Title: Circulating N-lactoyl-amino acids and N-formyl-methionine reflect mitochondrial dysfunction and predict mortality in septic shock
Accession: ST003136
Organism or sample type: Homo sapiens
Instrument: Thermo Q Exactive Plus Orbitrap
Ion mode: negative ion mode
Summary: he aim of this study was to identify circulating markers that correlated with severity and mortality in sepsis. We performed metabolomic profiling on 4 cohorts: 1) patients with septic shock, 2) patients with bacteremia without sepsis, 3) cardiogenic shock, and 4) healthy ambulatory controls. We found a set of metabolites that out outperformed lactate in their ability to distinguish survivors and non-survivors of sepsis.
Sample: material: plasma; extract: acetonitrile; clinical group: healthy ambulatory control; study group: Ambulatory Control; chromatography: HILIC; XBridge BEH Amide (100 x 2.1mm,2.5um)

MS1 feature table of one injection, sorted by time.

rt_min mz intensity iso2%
4.27 233.078 1.6e5 -
4.27 143.046 1.3e5 -
4.27 145.014 1.1e5 -
4.27 189.067 9.3e4 -
4.27 182.049 9.2e4 -
4.27 119.045 5.1e4 -
4.29 91.051 4.3e5 -
4.29 541.266 2.4e5 -
4.29 103.015 2.1e5 -
4.29 118.918 1.5e5 -
4.29 172.958 1.0e5 -
4.29 188.010 9.2e4 -
4.29 296.074 8.0e4 -
4.29 173.987 7.9e4 -
4.29 99.958 5.8e4 -
4.29 110.036 5.1e4 -
4.29 231.068 3.8e4 -
4.31 153.031 4.8e5 -
4.31 301.021 4.2e5 -
4.31 139.026 2.4e5 -
4.31 306.058 2.3e5 -
4.31 327.024 2.0e5 -
4.31 356.099 1.6e5 -
4.31 303.018 1.2e5 -
4.31 487.132 9.8e4 -
4.31 244.060 7.4e4 -
4.31 279.039 7.4e4 -
4.31 358.980 7.4e4 -
4.31 329.021 6.4e4 -
4.31 379.034 6.2e4 -
4.31 414.851 5.5e4 -
4.31 360.977 5.2e4 -
4.31 328.040 5.0e4 -
4.31 279.233 2.9e4 -
4.33 427.086 2.6e5 -
4.33 300.930 1.4e5 -
4.33 384.080 1.2e5 -
4.33 356.892 1.1e5 -
4.33 358.889 1.0e5 -
4.33 449.068 9.6e4 -
4.33 265.045 9.0e4 -
4.33 220.976 6.9e4 -
4.33 309.073 5.4e4 -
4.33 175.018 5.4e4 -
4.33 325.065 4.7e4 -
4.33 200.104 4.6e4 -
4.33 567.318 4.2e4 -
4.35 389.022 5.1e5 -
4.35 139.026 4.8e5 -
4.35 97.005 2.9e5 -
4.35 96.021 2.9e5 -
4.35 184.013 2.8e5 -
4.35 254.080 2.5e5 -
4.35 298.933 2.4e5 -
4.35 124.002 2.1e5 -
4.35 446.980 1.8e5 -
4.35 256.077 1.1e5 -
4.35 267.994 1.0e5 -
4.35 122.025 9.8e4 -
4.35 504.939 8.5e4 -
4.35 595.027 6.2e4 -
4.35 184.073 6.1e4 -
4.35 204.998 5.2e4 -
4.35 527.214 5.1e4 -
4.35 404.995 4.9e4 -
4.35 372.866 3.6e4 -
4.35 256.949 3.5e4 -
4.35 462.954 3.1e4 -
4.35 322.077 3.0e4 -
4.37 367.040 2.2e5 -
4.37 165.077 1.7e5 -
4.37 265.019 6.5e4 -
4.37 322.978 5.4e4 -
4.37 324.034 4.0e4 -
4.37 316.905 3.1e4 -
4.37 380.937 3.1e4 -
4.39 146.046 5.2e5 -
4.39 220.063 2.5e5 -
4.39 217.053 2.3e5 -
4.39 183.009 1.4e5 -
4.39 237.113 1.1e5 -
4.39 613.360 7.9e4 -
4.39 219.066 6.9e4 -
4.39 300.952 6.3e4 -
4.39 216.056 5.8e4 -
4.39 157.062 4.7e4 -
4.39 203.051 4.5e4 -
4.39 415.198 4.3e4 -
4.39 325.040 3.5e4 -
4.41 195.811 6.9e5 -
4.41 216.088 4.6e5 -
4.41 199.805 4.1e5 -
4.41 160.842 3.4e5 -
4.41 162.839 3.1e5 -
4.41 158.021 2.9e5 -
4.41 201.054 1.4e5 -
4.41 157.037 1.2e5 -
4.41 241.145 1.1e5 -
4.41 176.994 1.1e5 -
4.41 144.030 1.1e5 -
4.41 261.029 8.7e4 -
4.41 156.067 7.8e4 -
4.41 416.848 5.4e4 -
4.41 252.065 5.1e4 -
4.41 223.009 4.8e4 -
4.41 539.250 4.7e4 -
4.41 289.070 4.3e4 -
4.41 244.094 4.1e4 -
4.41 170.833 4.1e4 -
4.41 178.991 3.3e4 -
4.43 406.070 3.8e5 32
4.43 212.091 2.2e5 -
4.43 219.078 1.4e5 -
4.43 174.077 5.8e4 -
4.43 235.023 3.9e4 -
4.45 233.026 9.8e4 -
4.45 172.062 9.7e4 -
4.45 188.046 9.0e4 -
4.45 195.064 7.8e4 -
4.45 170.080 7.5e4 -
4.45 223.098 4.0e4 -
4.45 309.086 3.5e4 -
4.45 296.927 3.1e4 -
4.45 316.890 2.9e4 -
4.48 119.947 1.8e5 -
4.48 146.082 1.5e5 -
4.48 220.029 4.8e4 -
4.48 272.883 3.5e4 -
4.48 130.104 2.9e4 -
4.50 152.996 2.0e5 -
4.50 227.129 1.9e5 -
4.50 218.020 1.9e5 -
4.50 255.035 1.1e5 -
4.50 200.043 9.4e4 -
4.50 177.058 4.9e4 -
4.50 114.031 4.2e4 -
4.50 299.078 4.0e4 -
4.50 481.208 3.9e4 -
4.50 141.011 3.7e4 -
4.50 217.108 3.0e4 -
4.52 161.046 6.2e5 -
4.52 133.051 5.4e5 -
4.52 211.083 1.4e5 -
4.52 249.079 1.3e5 -
4.52 252.089 1.3e5 -
4.52 175.025 9.0e4 -
4.52 189.067 7.1e4 -
4.52 165.077 6.1e4 -
4.52 264.087 5.5e4 -
4.52 304.044 4.9e4 -
4.52 251.093 4.2e4 -
4.52 375.010 3.8e4 -
4.52 293.105 3.7e4 -
4.54 130.051 5.7e5 -
4.54 116.973 4.5e5 -
4.54 137.036 4.3e5 -
4.54 260.024 4.0e5 -
4.54 163.061 3.7e5 -
4.54 283.079 2.5e5 -
4.54 282.006 1.8e5 -
4.54 317.052 1.4e5 -
4.54 311.116 1.1e5 -
4.54 215.129 1.1e5 -
4.54 93.046 1.1e5 -
4.54 285.062 9.6e4 -
4.54 250.987 4.6e4 -
4.54 339.964 4.5e4 -
4.56 74.025 3.7e5 -
4.56 279.089 3.3e5 -
4.56 206.003 2.2e5 -
4.56 142.051 2.1e5 -
4.56 199.059 2.0e5 -
4.56 146.966 1.8e5 -
4.56 118.970 1.6e5 -
4.56 173.994 1.1e5 -
4.56 173.026 9.3e4 -
4.56 278.093 9.0e4 -
4.56 188.036 8.9e4 -
4.56 208.000 8.1e4 -
4.56 194.046 7.7e4 -
4.56 176.036 7.0e4 -
4.56 181.037 6.6e4 -
4.56 300.112 6.1e4 -
4.56 120.997 6.0e4 -
4.56 235.063 5.6e4 -
4.56 239.093 4.2e4 -
4.56 202.030 4.1e4 -
4.56 220.083 4.1e4 -
4.56 76.012 3.7e4 -
4.56 176.057 3.5e4 -
4.58 77.021 7.2e5 -
4.58 150.040 2.0e5 -
4.58 230.047 1.1e5 -
4.58 203.037 1.0e5 -
4.58 100.041 1.0e5 -
4.58 285.094 9.9e4 -
4.58 201.989 8.7e4 -
4.58 223.020 7.7e4 -
4.58 156.965 7.4e4 -
4.58 229.008 7.1e4 -
4.58 422.065 6.9e4 -
4.58 233.021 6.0e4 -
4.58 280.979 5.3e4 -
4.58 261.056 5.1e4 -
4.58 340.125 4.2e4 -
4.58 208.966 4.1e4 -
4.58 283.103 4.1e4 -
4.58 198.976 4.0e4 -
4.58 223.009 3.3e4 -
4.58 304.940 3.2e4 -
4.60 102.020 3.9e5 -
4.60 222.099 1.8e5 -
4.60 303.669 5.9e4 -
4.60 302.661 5.0e4 -
4.60 365.120 4.5e4 -
4.60 185.022 3.7e4 -
4.60 311.062 3.5e4 -
4.60 328.985 3.2e4 -
4.62 147.066 3.6e5 -
4.62 82.030 1.5e5 -
4.62 171.041 1.4e5 -
4.62 74.962 1.3e5 -
4.62 147.030 1.2e5 -
4.62 259.013 1.1e5 -
4.62 77.016 7.2e4 -
4.62 211.002 6.5e4 -
4.62 222.937 5.7e4 -
4.62 76.959 5.3e4 -
4.62 211.098 3.6e4 -
4.62 238.968 3.3e4 -
4.62 387.001 3.2e4 -
4.62 207.051 3.2e4 -
4.64 99.007 3.7e5 -
4.64 328.107 3.3e5 -
4.64 157.026 2.5e5 -
4.64 181.010 2.1e5 -
4.64 113.036 1.8e5 -
4.64 180.060 1.3e5 -
4.64 215.104 1.3e5 -
4.64 173.057 1.2e5 -
4.64 369.134 1.0e5 -
4.64 100.986 1.0e5 -
4.64 246.981 9.4e4 -
4.64 326.125 7.6e4 -
4.64 132.997 6.6e4 -
4.64 307.084 6.2e4 -
4.64 145.062 5.8e4 -
4.64 263.013 5.2e4 -
4.64 178.072 5.1e4 -
4.64 339.110 4.9e4 -
4.64 365.019 4.7e4 -
4.64 305.023 4.5e4 -
4.64 118.952 4.5e4 -
4.64 324.094 4.4e4 -
4.64 204.971 3.7e4 -
4.64 185.076 3.6e4 -
4.64 127.051 3.3e4 -
4.64 142.996 3.3e4 -
4.64 164.978 3.2e4 -
4.64 187.109 3.0e4 -
4.66 103.004 5.3e5 -
4.66 154.062 2.0e5 -
4.66 152.049 1.5e5 -
4.66 332.145 1.5e5 -
4.66 102.056 1.5e5 -
4.66 202.109 9.7e4 -
4.66 141.067 9.5e4 -
4.66 198.114 6.7e4 -
4.66 178.051 6.3e4 -
4.66 154.046 5.2e4 -
4.66 173.082 4.0e4 -
4.66 182.989 3.5e4 -
4.66 339.056 3.4e4 -
4.66 159.078 3.1e4 -
4.68 213.113 1.3e5 -
4.68 297.949 5.8e4 -
4.68 299.946 4.0e4 -
4.68 225.088 3.0e4 -
4.68 108.020 2.9e4 -
4.70 204.014 6.3e5 -
4.70 469.056 1.1e5 -
4.70 286.017 1.1e5 -
4.70 201.113 1.1e5 -
4.70 266.014 1.0e5 -
4.70 321.994 7.7e4 -
4.70 346.038 7.3e4 -
4.70 261.973 6.3e4 -
4.70 209.057 4.1e4 -
4.72 197.808 4.8e5 -
4.72 195.811 3.6e5 -
4.72 142.087 3.2e5 -
4.72 226.058 2.9e5 -
4.72 264.035 2.8e5 -
4.72 199.805 2.2e5 -
4.72 241.988 2.0e5 -
4.72 504.132 1.9e5 -
4.72 199.038 1.4e5 -
4.72 280.084 5.5e4 -
4.72 244.006 5.4e4 -
4.72 199.098 5.0e4 -
4.72 216.981 3.5e4 -
4.72 330.040 3.4e4 -
4.74 624.339 4.7e5 -
4.74 646.321 8.3e4 -
4.74 164.998 5.9e4 -
4.74 199.072 3.9e4 -
4.74 181.000 3.3e4 -
4.74 84.021 2.9e4 -
4.76 365.071 5.7e5 -
4.76 122.000 3.3e5 -
4.76 214.102 2.4e5 -
4.76 322.066 2.3e5 -
4.76 305.039 1.3e5 -
4.76 356.099 1.0e5 -
4.76 106.044 7.9e4 -
4.76 77.016 6.6e4 -
4.76 403.122 6.1e4 -
4.76 107.050 5.2e4 -
4.76 650.033 3.3e4 -
4.76 319.143 3.2e4 -
4.78 222.135 6.2e5 -
4.78 673.193 3.8e5 -
4.78 111.031 2.8e5 -
4.78 403.027 2.5e5 -
4.78 112.015 2.5e5 -
4.78 166.003 1.6e5 -
4.78 140.023 1.5e5 -
4.78 238.025 1.4e5 -
4.78 122.025 1.3e5 -
4.78 163.040 1.2e5 -
4.78 343.187 8.6e4 -
4.78 466.206 6.9e4 -
4.78 202.049 6.7e4 -
4.78 119.050 6.4e4 -
4.78 208.062 6.0e4 -
4.78 181.064 5.5e4 -
4.78 93.035 5.4e4 -
4.78 526.130 3.8e4 -
4.78 151.040 3.7e4 -
4.78 166.013 3.5e4 -
4.78 97.018 3.5e4 -
4.80 239.991 5.9e5 -
4.80 385.088 4.1e5 -
4.80 262.070 3.3e5 -
4.80 445.012 2.5e5 -
4.80 797.096 2.1e5 -
4.80 608.049 1.8e5 -
4.80 217.083 1.5e5 -
4.80 590.109 1.4e5 -
4.80 283.030 1.3e5 -
4.80 338.089 1.2e5 -
4.80 383.123 9.2e4 -
4.80 281.957 7.6e4 -
4.80 447.009 7.2e4 -
4.80 443.047 5.9e4 -
4.80 166.029 5.4e4 -
4.80 136.040 5.1e4 -
4.80 167.021 5.0e4 -
4.80 813.070 5.0e4 -
4.80 541.265 5.0e4 -
4.80 324.073 4.5e4 -
4.80 460.986 4.4e4 -
4.80 325.077 4.3e4 -
4.80 278.044 4.2e4 -
4.80 472.031 4.2e4 -
4.80 158.939 3.5e4 -
4.80 88.988 3.1e4 -
4.80 115.051 2.9e4 -
4.82 182.115 2.1e5 -
4.82 531.110 1.7e5 -
4.82 267.010 1.5e5 -
4.82 409.035 7.2e4 -
4.82 182.058 6.3e4 -
4.82 299.968 4.6e4 -
4.82 467.091 4.5e4 -
4.82 344.073 4.5e4 -
4.82 182.010 3.3e4 -
4.84 74.025 1.7e5 -
4.84 194.906 1.4e5 -
4.84 159.066 1.2e5 -
4.84 509.127 7.3e4 -
4.84 150.056 5.3e4 -
4.86 339.092 3.4e5 -
4.86 534.050 3.2e5 -
4.86 134.028 2.7e5 -
4.86 156.053 2.6e5 -
4.86 128.083 1.7e5 -
4.86 473.085 1.6e5 -
4.86 333.057 1.5e5 -
4.86 177.077 8.3e4 -
4.86 345.003 7.7e4 -
4.86 386.987 7.7e4 -
4.86 255.133 7.7e4 -
4.86 199.171 6.0e4 -
4.86 171.066 5.2e4 -
4.86 327.064 4.1e4 -
4.86 361.008 3.6e4 -
4.88 308.099 6.1e5 -
4.88 307.047 4.7e5 -
4.88 198.075 4.3e5 -
